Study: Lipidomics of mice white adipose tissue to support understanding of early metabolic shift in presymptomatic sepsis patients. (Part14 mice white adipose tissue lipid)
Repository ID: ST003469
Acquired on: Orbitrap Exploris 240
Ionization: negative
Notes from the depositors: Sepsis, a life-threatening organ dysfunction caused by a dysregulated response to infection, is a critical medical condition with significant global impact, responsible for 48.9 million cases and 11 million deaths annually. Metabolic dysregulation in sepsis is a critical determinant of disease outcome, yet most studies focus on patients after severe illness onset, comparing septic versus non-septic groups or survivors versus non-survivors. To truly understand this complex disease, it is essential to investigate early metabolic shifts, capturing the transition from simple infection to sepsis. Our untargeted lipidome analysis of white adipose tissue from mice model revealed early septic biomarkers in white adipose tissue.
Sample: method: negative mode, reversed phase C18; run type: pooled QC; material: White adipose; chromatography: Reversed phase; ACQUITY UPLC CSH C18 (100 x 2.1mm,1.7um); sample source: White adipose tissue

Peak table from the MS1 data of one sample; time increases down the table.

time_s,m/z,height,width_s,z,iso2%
828,968.226,1.8e6,3,-,-
828,969.228,1.8e6,4,1,50
828,861.184,1.7e6,5,-,-
828,1430.118,1.5e6,18,-,-
828,1193.098,1.3e6,11,1,-
828,661.109,1.0e6,4,1,56
828,1026.247,8.3e5,5,-,-
828,1224.122,7.2e5,6,-,-
828,977.231,5.3e5,4,1,71
828,835.187,4.4e5,3,-,-
828,910.653,4.1e5,3,-,-
828,709.544,3.7e5,3,-,-
829,877.126,1.6e6,3,-,-
829,1191.098,1.4e6,10,-,-
829,880.125,6.0e5,5,1,-
829,235.926,6.0e5,14,-,-
829,1253.200,4.2e5,5,-,-
829,1384.212,3.4e5,12,-,-
829,1196.095,3.4e5,9,-,-
829,1203.282,8.3e5,4,1,-
829,787.074,4.3e5,6,1,-
830,1039.215,3.4e6,6,1,101
830,1324.109,1.5e6,3,1,79
830,1323.105,1.1e6,5,-,-
830,1077.188,6.1e5,4,1,51
830,1075.189,5.1e5,3,-,-
830,1352.124,3.4e5,11,1,-
830,1069.278,7.3e5,3,1,90
830,849.111,6.1e5,5,-,-
830,696.610,3.6e5,5,-,-
831,1009.130,1.3e6,5,1,101
831,710.629,5.9e5,4,-,-
831,1400.031,4.3e5,6,1,78
831,1114.229,4.3e5,8,-,-
831,664.588,4.1e5,3,-,-
831,1389.003,3.4e5,3,-,-
832,1146.094,3.8e6,5,1,64
832,1169.237,3.4e6,4,1,107
832,1091.222,3.1e6,4,1,-
832,461.116,3.0e6,3,1,27
832,567.088,2.9e6,4,1,37
832,1038.235,1.2e6,3,-,-
832,854.672,9.7e5,4,1,-
832,638.573,8.0e5,4,1,-
832,1187.325,5.5e5,4,1,-
832,1380.109,5.1e5,4,1,77
832,1144.132,5.1e5,3,-,-
832,1390.004,4.9e5,4,1,93
832,1284.100,3.4e5,7,-,-
832,509.120,3.4e5,4,-,-
832,1145.094,3.3e6,5,-,-
832,1247.219,2.8e6,5,1,-
832,694.599,2.4e6,4,1,-
832,803.105,2.4e6,4,1,56
832,893.155,1.5e6,3,1,57
832,1192.099,1.2e6,10,-,-
832,1055.049,1.0e6,4,1,102
832,859.690,9.6e5,5,1,-
832,1195.096,6.8e5,10,-,-
832,684.571,5.4e5,4,1,-
832,772.586,4.5e5,5,-,-
832,1185.326,4.0e5,4,-,-
832,1166.208,4.0e5,3,-,-
833,1263.138,2.7e6,8,1,108
833,1279.295,1.1e6,4,1,53
833,1471.346,8.3e5,3,1,-
833,798.602,3.7e5,3,-,-
833,1339.257,3.6e5,10,-,-
833,668.583,3.5e5,3,-,-
833,886.654,3.5e5,3,-,-
834,1355.190,8.4e5,3,1,-
834,828.657,6.8e5,3,1,-
834,1414.167,6.2e5,5,1,92
834,249.978,5.8e5,16,-,-
834,1473.125,4.8e5,9,1,-
834,833.674,4.8e5,3,-,-
834,1477.121,4.6e5,10,-,-
834,1302.205,4.2e5,13,-,-
834,1306.208,3.6e5,12,-,-
834,1428.119,1.5e6,14,-,-
835,1336.197,1.5e6,12,1,-
835,1431.117,1.2e6,20,1,-
835,1271.224,8.1e5,8,-,-
835,1353.195,5.4e5,4,1,-
836,690.604,3.0e6,3,1,-
836,1388.165,7.8e5,3,-,-
836,288.937,5.3e5,7,-,-
836,1329.175,2.2e6,8,-,-
836,1325.195,1.7e6,27,-,-
836,817.177,1.5e6,3,-,-
836,878.214,1.2e6,5,1,-
836,664.588,1.1e6,4,-,-
836,311.169,6.0e5,37,-,-
837,299.043,3.2e6,4,-,-
837,1026.250,2.9e6,4,1,55
837,1011.199,2.8e6,11,-,-
837,1248.501,2.8e6,3,-,-
837,1248.118,2.6e6,3,-,-
837,1013.198,2.5e6,12,1,-
837,1273.304,1.7e6,5,1,-
837,203.074,1.3e6,4,-,-
837,877.214,1.2e6,5,-,-
837,201.071,1.1e6,3,-,-
837,312.332,8.5e5,3,-,-
837,1302.226,8.4e5,3,1,98
837,242.943,8.1e5,20,-,-
837,312.083,7.9e5,3,-,-
837,311.833,7.9e5,3,-,-
837,653.088,7.2e5,4,-,-
837,1293.203,7.1e5,5,-,-
837,227.494,6.9e5,5,-,-
837,312.582,6.8e5,3,-,-
837,312.322,6.5e5,3,-,-
837,310.931,5.8e5,6,-,-
837,721.618,5.5e5,4,-,-
837,440.889,4.1e5,6,-,-
838,1315.293,3.3e6,5,1,-
838,1101.261,3.1e6,4,1,105
838,935.110,2.1e6,4,1,77
838,315.058,7.9e5,3,-,-
838,378.918,7.7e5,6,-,-
838,1386.168,7.2e5,8,-,-
838,720.614,6.6e5,3,-,-
838,1327.189,2.7e6,13,-,-
838,1346.221,1.2e6,5,1,85
839,1326.193,2.0e6,25,-,-
839,1331.166,1.1e6,9,1,-
839,913.661,1.0e6,4,1,-
840,1012.200,2.2e6,12,-,-
840,671.099,1.4e6,4,1,61
840,1339.190,1.1e6,8,1,-
840,1208.060,7.9e5,3,-,-
840,1192.096,5.9e5,4,-,-
840,1183.267,9.9e5,3,1,71
840,1323.107,8.5e5,4,1,-
840,1015.198,8.0e5,11,1,-
840,1297.113,6.6e5,4,1,45
840,1284.096,5.8e5,3,-,-
840,1380.223,5.4e5,12,1,-
840,1252.068,5.2e5,5,-,-
840,1296.113,5.0e5,5,-,-
840,1213.223,4.6e5,3,-,-
840,1215.224,4.0e5,3,-,-
840,1112.310,3.8e5,3,-,-
840,1254.063,3.4e5,3,-,-
841,1194.158,7.7e5,3,1,74
841,1254.207,6.8e5,4,-,-
841,1164.224,6.6e5,3,-,-
841,952.162,4.9e5,4,-,-
841,1349.232,4.8e5,5,1,-
841,1304.208,4.7e5,11,1,-
841,1132.133,4.6e5,5,-,-
841,1291.157,3.7e5,10,-,-
841,1302.212,3.7e5,12,-,-
841,1383.212,3.6e5,4,1,-
841,1295.117,3.5e5,8,-,-
842,858.668,6.1e5,4,-,-
842,1405.126,3.4e5,9,-,-
843,996.078,1.6e6,7,1,47
843,995.078,1.5e6,8,-,-
843,1131.132,5.4e5,6,-,-
843,1041.084,4.3e5,5,-,-
843,1398.327,3.6e5,5,-,-
843,1134.132,3.4e5,6,-,-
843,1234.259,2.8e6,3,1,77
843,1233.262,2.0e6,4,-,-
843,1173.225,1.4e6,5,1,-
843,1125.210,6.6e5,4,1,74
843,1123.234,5.1e5,3,1,-
843,1042.084,5.0e5,3,-,-
843,1015.088,3.6e5,5,-,-
844,1154.165,1.7e6,3,1,86
844,1146.134,1.3e6,3,1,-
844,1144.133,1.2e6,4,-,-
844,806.105,4.5e5,5,-,-
845,1091.222,3.7e6,5,1,-
845,1210.259,1.4e6,3,1,-
845,749.134,6.8e5,5,-,-
845,1241.259,3.8e5,4,-,-
845,1243.234,5.6e5,3,-,-
845,637.589,3.7e5,5,-,-
846,206.973,6.2e5,14,-,-
847,1367.149,2.1e6,10,1,-
847,696.615,4.8e5,3,-,-
847,1370.151,2.2e6,28,-,-
847,1277.299,8.4e5,3,1,-
847,1206.079,4.3e5,12,-,-
848,1153.188,2.5e6,5,1,57
848,1402.228,4.4e5,6,1,-
848,1185.189,4.2e5,6,1,-
848,1182.196,3.7e5,4,1,101
849,1229.204,2.3e6,6,1,-
849,1152.192,2.0e6,5,-,-
849,1151.192,1.6e6,6,-,-
849,935.111,1.3e6,5,1,71
849,1214.129,6.3e5,6,1,105
849,235.926,5.3e5,12,-,-
849,1139.243,4.0e5,3,1,102
849,953.121,3.9e5,4,1,-
849,1347.150,3.8e5,5,-,-
849,1225.223,3.4e5,3,1,77
849,1097.201,3.7e6,7,1,-
849,698.586,3.0e6,4,1,37
849,662.608,1.4e6,3,1,-
849,725.605,1.3e6,4,1,-
849,776.601,1.2e6,4,1,-
849,1422.178,5.3e5,4,1,81
849,1440.196,4.1e5,10,-,-
849,1343.160,3.7e5,5,-,-
849,1421.176,3.4e5,5,-,-
849,1204.098,3.3e5,5,-,-
849,1260.344,3.3e5,3,-,-
850,389.076,1.2e6,5,1,-
850,995.077,1.1e6,4,-,-
850,1091.125,9.1e5,3,-,-
850,1372.158,8.3e5,9,1,41
850,435.082,6.7e5,5,-,-
850,1401.231,6.6e5,6,-,-
850,842.673,4.9e5,4,-,-
850,1287.192,3.7e5,4,-,-
850,1042.085,3.4e5,3,-,-
851,1319.257,1.5e6,3,1,-
851,1241.237,1.1e6,3,1,-
851,1285.195,6.2e5,3,-,-
851,1344.161,5.1e5,6,1,97
851,998.077,4.7e5,4,1,-
851,1260.176,4.0e5,4,-,-
851,521.083,3.4e6,4,1,28
851,682.599,1.8e6,3,1,-
851,1143.206,1.1e6,5,1,91
851,611.133,1.0e6,4,1,-
851,1074.167,3.5e5,11,-,-
852,1146.096,2.0e6,8,1,59
852,1145.095,1.7e6,8,-,-
852,1402.182,1.6e6,6,1,-
852,1193.099,8.3e5,10,1,-
852,1191.101,6.0e5,5,-,-
852,1361.202,3.8e5,4,1,-
852,1415.152,2.8e6,11,1,53
852,1101.191,2.2e6,8,1,37
852,1009.131,7.7e5,3,1,90
852,1440.172,5.9e5,4,-,-
852,734.631,5.7e5,3,-,-
852,596.101,5.1e5,5,-,-
852,788.075,4.1e5,3,1,-
853,1100.273,3.2e6,3,1,64
853,1099.273,2.8e6,4,-,-
853,203.087,2.6e6,3,-,-
853,1321.538,1.8e6,4,-,-
853,951.233,1.6e6,4,1,90
853,729.177,7.9e5,5,1,41
853,792.143,7.4e5,5,-,-
853,304.914,6.7e5,6,-,-
853,1335.307,6.2e5,3,1,-
853,330.838,6.0e5,4,-,-
853,787.073,5.0e5,4,-,-
853,1266.142,4.8e5,5,1,-
853,1272.226,4.4e5,9,-,-
853,226.966,4.2e5,5,-,-
853,315.058,3.9e5,3,-,-
853,201.071,3.8e5,5,-,-
854,1389.313,3.5e6,4,1,-
854,1353.191,3.4e6,18,-,-
854,298.047,2.8e6,4,-,-
854,1323.116,2.3e6,4,1,53
854,1321.122,1.9e6,3,-,-
854,1347.325,1.8e6,4,1,100
854,299.043,1.7e6,4,-,-
854,1413.150,1.5e6,13,-,-
854,1404.183,1.4e6,6,1,45
854,1358.186,1.3e6,17,-,-
854,1375.245,9.0e5,3,1,98
854,1422.241,8.8e5,6,1,-
854,671.100,8.1e5,4,-,-
854,803.197,7.9e5,4,1,55
854,1040.217,7.8e5,6,-,-
854,673.099,6.7e5,3,-,-
854,330.589,6.6e5,3,-,-
854,1473.124,6.3e5,11,1,-
854,1366.213,5.7e5,6,-,-
854,227.493,5.5e5,3,-,-
854,331.088,5.1e5,3,-,-
854,1355.303,5.0e5,7,-,-
854,330.339,4.6e5,3,-,-
854,1435.314,4.5e5,4,1,-
854,1418.248,4.4e5,6,-,-
854,1315.192,4.3e5,12,1,-
854,1414.153,2.7e6,5,-,-
854,445.085,2.1e6,4,-,-
854,1429.117,1.8e6,17,-,-
854,446.085,1.0e6,3,-,-
854,1039.217,6.0e5,12,-,-
854,1357.297,5.8e5,4,-,-
854,447.083,5.4e5,3,-,-
854,727.108,5.1e5,8,1,-
854,1419.150,4.7e5,12,-,-
854,1490.083,3.7e5,21,-,-
855,1337.267,2.8e6,6,-,-
855,1129.264,1.3e6,6,1,108
855,462.117,8.0e5,8,-,-
855,818.158,5.2e5,17,1,-
855,817.157,4.4e5,18,-,-
855,463.114,4.2e5,8,-,-
855,1427.331,4.1e5,8,1,105
856,927.678,1.2e6,5,1,-
856,1420.243,9.7e5,7,1,-
856,1412.210,1.4e6,5,-,-
856,1410.215,9.4e5,8,-,-
856,1352.321,8.2e5,8,1,76
856,1243.243,4.6e5,5,1,87
856,995.666,4.4e5,5,-,-
857,1328.197,1.0e6,10,1,39
857,1443.245,7.4e5,5,-,-
857,595.100,7.4e5,9,-,-
857,1325.203,7.0e5,8,-,-
857,641.106,3.5e5,3,-,-
857,1320.259,3.4e5,10,-,-
858,1362.210,1.2e6,5,1,-
858,1444.248,1.1e6,6,1,105
858,1365.209,6.0e5,8,-,-
858,1283.193,5.3e5,11,1,-
858,1472.346,4.0e5,6,1,-
858,893.155,2.9e6,7,1,77
858,803.105,1.2e6,8,1,-
858,872.683,1.1e6,4,1,-
858,1285.193,7.7e5,12,-,-
858,1359.186,6.9e5,17,1,-
858,888.669,5.0e5,6,1,-
858,1481.141,4.4e5,5,1,97
858,1181.175,4.0e5,6,-,-
859,1143.207,1.0e6,4,1,99
859,1185.326,5.5e5,3,1,77
859,806.105,5.2e5,7,-,-
859,1276.211,4.9e5,5,1,-
859,1464.204,4.5e5,19,-,-
859,1256.148,4.1e5,4,1,-
859,938.685,3.5e5,4,1,-
859,1192.103,3.4e5,8,-,-
860,749.587,1.3e6,4,1,-
860,1257.288,9.9e5,4,1,109
860,1258.152,8.4e5,4,1,78
860,325.184,6.1e5,78,-,-
860,1271.183,4.4e5,4,-,-
860,672.099,4.4e5,6,-,-
860,1286.241,3.9e5,3,1,-
860,673.097,3.5e5,5,-,-
862,1307.277,1.5e6,3,1,-
862,1421.169,7.7e5,11,1,-
862,1348.156,4.3e5,10,1,-
863,710.631,2.0e6,4,1,12
863,1345.161,1.0e6,7,1,-
863,206.973,5.8e5,14,-,-
863,700.602,5.4e5,4,1,40
863,1343.161,5.4e5,8,-,-
863,1384.277,6.0e5,7,1,95
864,1423.172,1.1e6,12,1,58
864,682.591,8.9e5,3,1,36
864,1344.162,7.3e5,7,-,-
864,709.610,5.3e5,4,-,-
865,722.630,2.4e6,3,1,15
865,1347.158,6.6e5,7,-,-
865,1356.285,6.4e5,8,1,88
865,712.601,6.3e5,3,1,42
865,1426.171,4.0e5,7,-,-
865,1282.283,3.4e5,15,1,-
865,1287.189,4.7e5,5,1,-
865,1437.212,3.5e5,11,-,-
865,656.575,3.3e5,3,-,-
866,666.604,1.7e6,4,1,-
866,856.687,1.2e6,5,1,-
866,1225.224,6.5e5,3,1,60
866,1279.283,4.4e5,14,-,-
866,1224.228,3.7e5,3,-,-
867,1463.204,7.4e5,43,-,-
867,1302.245,6.5e5,5,1,81
867,861.705,4.2e5,5,1,-
867,1223.129,1.4e6,16,1,-
867,1193.232,1.2e6,5,-,-
867,696.614,1.2e6,4,1,-
867,876.146,7.5e5,5,-,-
867,446.905,4.1e5,5,-,-
867,1449.245,4.0e5,5,-,-
867,1431.323,3.8e5,5,-,-
867,996.077,3.5e5,7,-,-
868,1099.273,3.3e6,3,-,-
868,1457.203,2.1e6,31,-,-
868,298.047,2.0e6,3,-,-
868,965.194,1.8e6,6,1,106
868,1371.151,1.7e6,18,1,38
868,203.087,1.7e6,5,-,-
868,1396.575,1.7e6,3,1,-
868,1396.122,1.5e6,3,-,-
868,1396.529,1.4e6,3,-,-
868,1026.253,1.3e6,5,-,-
868,877.215,1.1e6,5,1,61
868,299.043,1.1e6,3,-,-
868,1421.347,1.1e6,4,1,-
868,803.197,7.1e5,5,-,-
868,804.196,7.0e5,5,1,-
868,1451.264,6.1e5,4,-,-
